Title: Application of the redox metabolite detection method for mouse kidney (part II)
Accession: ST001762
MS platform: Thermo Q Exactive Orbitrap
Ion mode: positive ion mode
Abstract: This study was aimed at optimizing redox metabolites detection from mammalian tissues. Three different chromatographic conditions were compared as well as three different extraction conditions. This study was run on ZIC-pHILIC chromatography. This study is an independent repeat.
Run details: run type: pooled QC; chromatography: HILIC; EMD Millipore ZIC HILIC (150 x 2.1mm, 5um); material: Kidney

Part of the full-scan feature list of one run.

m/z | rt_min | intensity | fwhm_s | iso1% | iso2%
204.087 | 11.74 | 9.2e4 | 163 | - | -
366.067 | 11.74 | 8.5e4 | 20 | - | -
103.956 | 11.74 | 6.7e4 | 61 | - | -
371.101 | 11.74 | 6.6e4 | 13 | - | -
307.125 | 11.77 | 1.6e5 | 24 | - | -
164.920 | 11.77 | 1.6e5 | 24 | - | -
657.125 | 11.77 | 1.2e5 | 15 | - | -
322.077 | 11.77 | 1.2e5 | 17 | - | -
221.149 | 11.77 | 8.2e4 | 9 | - | -
117.102 | 11.77 | 7.9e4 | 122 | - | -
266.115 | 11.77 | 7.7e4 | 28 | - | -
157.134 | 11.77 | 7.3e4 | 83 | - | -
300.192 | 11.77 | 7.3e4 | 26 | - | -
292.043 | 11.81 | 1.7e5 | 15 | - | -
577.091 | 11.81 | 1.7e5 | 15 | - | -
296.998 | 11.81 | 1.1e5 | 15 | - | -
448.364 | 11.81 | 8.4e4 | 133 | - | -
671.075 | 11.81 | 8.1e4 | 17 | - | -
651.108 | 11.81 | 7.8e4 | 13 | - | -
316.161 | 11.85 | 6.2e5 | 20 | 15 | -
711.127 | 11.85 | 3.8e5 | 13 | 25 | -
621.444 | 11.85 | 2.7e5 | 33 | - | -
733.109 | 11.85 | 2.5e5 | 13 | 24 | -
249.071 | 11.85 | 2.4e5 | 15 | - | -
669.080 | 11.85 | 2.2e5 | 15 | - | -
689.212 | 11.85 | 2.1e5 | 17 | - | -
684.256 | 11.85 | 1.9e5 | 15 | - | -
709.649 | 11.85 | 1.9e5 | 24 | - | -
363.023 | 11.85 | 1.7e5 | 22 | - | -
621.695 | 11.85 | 1.6e5 | 17 | - | -
755.091 | 11.85 | 1.4e5 | 15 | - | -
385.005 | 11.85 | 1.3e5 | 22 | - | -
308.081 | 11.85 | 1.1e5 | 11 | - | -
619.167 | 11.85 | 1.1e5 | 11 | - | -
278.033 | 11.85 | 9.9e4 | 22 | - | -
703.575 | 11.85 | 9.3e4 | 22 | - | -
572.489 | 11.85 | 9.2e4 | 83 | - | -
336.105 | 11.85 | 8.4e4 | 78 | - | -
749.076 | 11.85 | 8.0e4 | 11 | - | -
253.103 | 11.85 | 7.3e4 | 17 | - | -
232.169 | 11.85 | 7.3e4 | 22 | - | -
342.170 | 11.85 | 6.9e4 | 13 | - | -
142.939 | 11.88 | 6.6e5 | 20 | - | -
709.936 | 11.88 | 4.9e5 | 30 | - | -
487.156 | 11.88 | 3.5e5 | 13 | 22 | -
262.888 | 11.88 | 2.9e5 | 15 | - | -
710.509 | 11.88 | 1.5e5 | 26 | - | -
545.461 | 11.88 | 1.2e5 | 67 | - | -
746.385 | 11.88 | 9.4e4 | 31 | - | -
349.074 | 11.88 | 7.7e4 | 22 | - | -
347.072 | 11.88 | 7.7e4 | 20 | - | -
734.570 | 11.88 | 7.2e4 | 20 | - | -
218.975 | 11.88 | 6.9e4 | 11 | - | -
408.273 | 11.88 | 6.7e4 | 35 | - | -
709.792 | 11.92 | 4.0e5 | 30 | - | -
320.109 | 11.92 | 1.7e5 | 15 | - | -
225.072 | 11.92 | 9.1e4 | 50 | - | -
312.167 | 11.92 | 7.8e4 | 85 | - | -
684.204 | 11.92 | 7.2e4 | 63 | - | -
202.997 | 11.92 | 7.1e4 | 11 | - | -
488.359 | 11.92 | 6.7e4 | 129 | - | -
444.032 | 11.95 | 7.0e5 | 22 | 12 | -
710.079 | 11.95 | 4.9e5 | 33 | - | -
621.320 | 11.95 | 3.6e5 | 26 | - | -
710.222 | 11.95 | 3.2e5 | 37 | - | -
710.365 | 11.95 | 2.4e5 | 28 | - | -
828.425 | 11.95 | 2.3e5 | 28 | - | -
621.194 | 11.95 | 2.3e5 | 24 | - | -
180.087 | 11.95 | 2.2e5 | 50 | - | -
337.172 | 11.95 | 2.0e5 | 22 | - | -
466.014 | 11.95 | 1.7e5 | 20 | - | -
304.079 | 11.95 | 1.4e5 | 17 | - | -
363.914 | 11.95 | 1.0e5 | 11 | - | -
621.069 | 11.95 | 9.3e4 | 13 | - | -
278.572 | 11.95 | 9.1e4 | 15 | - | -
262.897 | 11.95 | 7.5e4 | 24 | - | -
240.142 | 11.95 | 6.9e4 | 164 | - | -
492.405 | 11.95 | 6.6e4 | 37 | - | -
621.570 | 11.99 | 2.9e5 | 30 | - | -
827.923 | 11.99 | 2.0e5 | 30 | 118 | -
302.146 | 11.99 | 1.4e5 | 13 | - | -
828.090 | 12.03 | 2.7e5 | 33 | - | -
578.120 | 12.03 | 2.6e5 | 15 | 22 | -
215.016 | 12.06 | 4.8e5 | 17 | - | -
308.091 | 12.06 | 4.2e5 | 9 | - | -
162.076 | 12.06 | 3.3e5 | 41 | - | -
229.032 | 12.06 | 2.0e5 | 13 | - | -
322.993 | 12.06 | 1.8e5 | 24 | - | -
827.757 | 12.06 | 1.1e5 | 22 | - | -
993.506 | 12.06 | 9.5e4 | 13 | - | -
290.146 | 12.06 | 8.8e4 | 9 | - | -
335.135 | 12.06 | 8.4e4 | 22 | - | -
240.170 | 12.06 | 8.4e4 | 24 | - | -
333.140 | 12.06 | 7.4e4 | 48 | - | -
993.707 | 12.06 | 6.9e4 | 15 | - | -
256.030 | 12.06 | 6.8e4 | 11 | - | -
236.998 | 12.06 | 6.7e4 | 20 | - | -
234.077 | 12.10 | 6.7e5 | 28 | - | -
301.152 | 12.10 | 3.0e5 | 20 | - | -
278.974 | 12.10 | 2.2e5 | 24 | - | -
